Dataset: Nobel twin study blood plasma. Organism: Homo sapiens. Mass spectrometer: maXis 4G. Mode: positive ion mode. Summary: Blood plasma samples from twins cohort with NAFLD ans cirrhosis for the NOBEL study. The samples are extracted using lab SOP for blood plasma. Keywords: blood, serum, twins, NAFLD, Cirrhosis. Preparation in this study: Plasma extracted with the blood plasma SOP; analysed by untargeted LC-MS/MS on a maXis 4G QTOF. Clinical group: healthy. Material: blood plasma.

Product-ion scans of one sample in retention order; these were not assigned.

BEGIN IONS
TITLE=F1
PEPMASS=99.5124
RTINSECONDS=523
78.0015 7
78.9989 29
79.9892 4
82.9961 6
84.9462 9
85.0243 7
87.0054 17
88.0040 59
88.0297 5
89.0024 17
92.9999 5
96.0089 22
97.0098 100
98.0054 22
END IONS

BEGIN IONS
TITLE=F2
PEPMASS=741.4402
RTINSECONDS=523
86.0980 3
104.1072 3
146.9849 4
155.0331 4
184.0730 9
199.1198 2
257.1386 3
260.0393 2
400.9348 2
507.2310 4
695.4171 3
737.4848 6
739.5075 4
741.4399 100
END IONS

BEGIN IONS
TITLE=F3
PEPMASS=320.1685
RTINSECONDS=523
83.0897 54
133.9765 52
157.0116 51
170.0685 51
173.0937 55
184.0799 77
185.0751 52
227.9928 58
256.0144 64
258.0045 53
282.1335 57
284.2680 64
308.6631 100
312.9952 68
END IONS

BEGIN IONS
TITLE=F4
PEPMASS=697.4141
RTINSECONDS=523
125.0016 7
184.0723 56
191.0245 3
228.9418 3
245.0532 3
261.9893 3
271.1514 3
280.9852 3
315.1342 3
403.3266 3
693.4773 3
694.4704 9
695.4756 4
697.4161 100
END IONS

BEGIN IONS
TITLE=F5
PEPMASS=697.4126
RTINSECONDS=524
124.9978 3
126.0668 2
184.0740 38
227.0948 3
271.1187 2
331.1629 2
375.1611 2
447.2184 3
598.4911 2
639.2694 4
657.2687 2
693.4793 4
694.4697 3
697.4158 100
END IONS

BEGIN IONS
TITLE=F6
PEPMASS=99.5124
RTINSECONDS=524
78.9994 45
83.9967 17
87.0070 7
88.0040 61
88.0452 7
89.0003 16
94.9179 6
96.0106 9
96.9412 2
97.0091 100
97.9556 4
98.0062 34
END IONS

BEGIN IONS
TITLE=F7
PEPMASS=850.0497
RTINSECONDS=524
136.0743 9
146.9803 10
184.0689 12
245.9364 11
256.9659 9
296.8125 9
451.9523 9
491.1779 10
676.9818 15
694.0024 12
766.1157 9
807.9948 100
809.0080 56
850.0472 33
END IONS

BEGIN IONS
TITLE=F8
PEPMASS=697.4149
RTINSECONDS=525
124.9994 7
165.0909 3
184.0732 43
186.1310 2
387.0984 2
443.3470 2
447.2177 2
518.2814 4
519.2956 4
655.2526 2
668.2346 2
694.4650 4
695.4674 2
697.4131 100
END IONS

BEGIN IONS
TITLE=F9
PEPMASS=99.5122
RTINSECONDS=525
78.9997 10
83.9972 5
87.0027 15
88.0048 51
89.0019 4
92.0057 3
96.0108 11
97.0101 100
97.9528 3
98.0065 14
END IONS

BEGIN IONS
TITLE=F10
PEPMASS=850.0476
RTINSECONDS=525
129.9416 7
184.0742 21
210.9221 8
246.9245 9
299.9302 8
319.9362 14
358.8707 8
431.9523 9
437.0222 9
599.9896 7
675.9789 18
807.9962 100
808.9978 28
850.0480 11
END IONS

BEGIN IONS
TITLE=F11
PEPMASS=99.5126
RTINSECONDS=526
87.0030 23
88.0046 70
89.0027 8
96.0091 35
97.0092 100
98.0076 34
END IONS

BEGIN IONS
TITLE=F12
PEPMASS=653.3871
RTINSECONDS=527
138.0548 3
165.0919 17
165.8700 2
166.0940 4
184.0732 4
275.0750 2
353.2574 3
428.3529 3
443.3472 5
483.3454 6
577.2191 2
604.1049 3
647.0051 3
653.3882 100
END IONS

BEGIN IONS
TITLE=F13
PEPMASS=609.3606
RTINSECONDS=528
124.9952 1
141.0456 1
155.0307 2
184.0743 4
187.8013 1
237.1583 1
290.9838 2
329.8871 2
359.1660 2
438.8654 1
473.2986 1
606.3586 1
606.4102 2
609.3614 100
END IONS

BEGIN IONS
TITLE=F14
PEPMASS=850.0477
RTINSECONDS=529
120.0848 7
148.0719 6
182.9736 7
184.0744 13
243.9440 8
245.9393 13
265.0132 6
317.9291 6
431.9367 8
673.3973 7
675.9787 19
716.4800 6
808.0023 100
809.0047 15
END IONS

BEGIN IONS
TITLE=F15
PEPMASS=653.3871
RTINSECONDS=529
165.0933 7
179.0865 4
184.0698 18
220.9351 5
371.7577 6
390.9960 5
400.8963 6
429.6990 5
474.1103 4
550.3676 5
597.2697 4
615.2104 4
651.4508 5
653.3925 100
END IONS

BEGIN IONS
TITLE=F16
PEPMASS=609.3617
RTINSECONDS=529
184.0705 4
201.0365 3
222.9547 2
256.0575 3
271.1145 5
277.1992 3
289.0913 3
355.0497 3
451.7613 3
523.9507 3
538.2504 3
588.1035 3
607.4091 3
609.3615 100
END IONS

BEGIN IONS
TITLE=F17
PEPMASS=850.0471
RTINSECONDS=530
120.0875 8
184.0724 17
321.7770 7
339.9383 9
375.8618 8
549.3226 8
693.9760 8
726.7957 8
808.0006 100
808.9461 9
809.0082 19
838.8367 9
848.4674 8
850.0563 10
END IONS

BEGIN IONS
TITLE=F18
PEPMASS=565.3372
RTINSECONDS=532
128.0698 4
155.0312 3
157.0477 3
167.8646 3
184.0740 5
199.9220 4
269.1302 4
330.9113 3
333.9093 3
371.7799 4
483.0411 4
484.7116 3
525.2134 3
565.3342 100
END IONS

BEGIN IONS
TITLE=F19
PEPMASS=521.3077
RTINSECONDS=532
86.0949 7
104.1073 20
125.0005 7
184.0733 85
185.0808 4
213.9492 2
258.1135 5
341.2897 2
474.2176 2
498.5256 2
506.3654 2
513.8387 2
518.4109 3
521.3078 100
END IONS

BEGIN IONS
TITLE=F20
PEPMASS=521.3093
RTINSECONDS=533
86.0973 3
104.1069 14
105.1093 3
105.9788 3
124.9988 4
166.0612 4
184.0743 51
302.9224 2
341.3084 3
461.2023 2
495.0767 2
507.4948 4
507.9932 3
521.3094 100
END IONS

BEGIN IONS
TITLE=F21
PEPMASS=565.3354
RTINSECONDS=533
109.0637 6
174.9997 6
271.1083 6
280.1440 6
371.2516 7
391.2450 6
408.1650 7
421.3401 7
423.1925 7
476.3092 6
482.7040 6
522.1955 6
562.3872 18
565.3392 100
END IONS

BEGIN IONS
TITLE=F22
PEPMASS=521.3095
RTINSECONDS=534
104.1075 34
120.9369 3
124.9994 6
184.0411 4
184.0725 82
185.0741 4
258.1097 3
434.8761 3
475.1342 3
487.3598 3
498.5173 3
506.3640 6
518.3701 6
521.3103 100
END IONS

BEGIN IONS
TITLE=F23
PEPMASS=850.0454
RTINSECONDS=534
137.9911 7
154.9915 7
184.0742 41
185.0765 11
227.9253 10
299.9264 7
320.9200 7
386.9817 6
437.2348 6
543.9584 7
675.9836 12
687.7299 6
808.0032 100
850.0414 11
END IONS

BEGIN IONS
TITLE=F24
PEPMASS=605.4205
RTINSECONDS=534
89.0629 8
111.0760 7
165.0918 7
181.0584 7
186.8517 7
214.1691 8
341.3958 8
342.3038 13
355.8762 7
368.7169 9
463.1261 8
482.7739 8
488.6990 7
605.4233 100
END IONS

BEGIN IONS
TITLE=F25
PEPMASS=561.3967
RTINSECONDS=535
121.0302 11
140.8883 9
155.0343 9
205.1070 12
205.9853 10
236.0388 8
240.0255 11
339.9407 10
363.2609 8
427.8756 9
430.9324 11
493.5164 11
513.5891 15
561.3972 100
END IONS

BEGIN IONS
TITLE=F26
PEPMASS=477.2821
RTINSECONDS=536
119.9649 3
121.0621 3
172.9427 3
184.0708 5
231.0266 3
267.2687 3
273.2115 4
333.8181 3
434.1964 3
454.2009 4
462.9955 4
474.3520 16
475.3483 6
477.2818 100
END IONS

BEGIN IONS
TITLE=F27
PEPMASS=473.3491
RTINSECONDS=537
122.0987 8
124.9999 9
144.1362 8
173.1315 7
204.9329 7
235.8844 8
331.2211 8
347.6696 7
377.0972 9
410.2301 8
433.9594 8
444.7271 7
471.2480 10
473.3443 100
END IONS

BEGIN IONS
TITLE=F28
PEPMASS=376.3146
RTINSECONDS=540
79.0477 20
102.0903 41
104.9976 25
119.0158 34
123.1176 24
171.0634 23
234.1747 22
244.1467 21
271.0548 24
319.2679 35
326.2685 21
331.9628 25
368.3497 25
376.3124 100
END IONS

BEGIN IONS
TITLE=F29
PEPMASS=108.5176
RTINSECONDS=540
87.0042 74
88.0062 52
96.0094 100
97.0101 69
98.0152 72
105.0164 14
105.0386 29
105.9957 20
106.0150 34
END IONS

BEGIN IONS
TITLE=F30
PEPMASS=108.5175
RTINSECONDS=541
86.0070 100
87.0016 16
88.0025 34
89.9166 8
96.0091 52
97.0057 32
98.0191 35
99.9471 32
END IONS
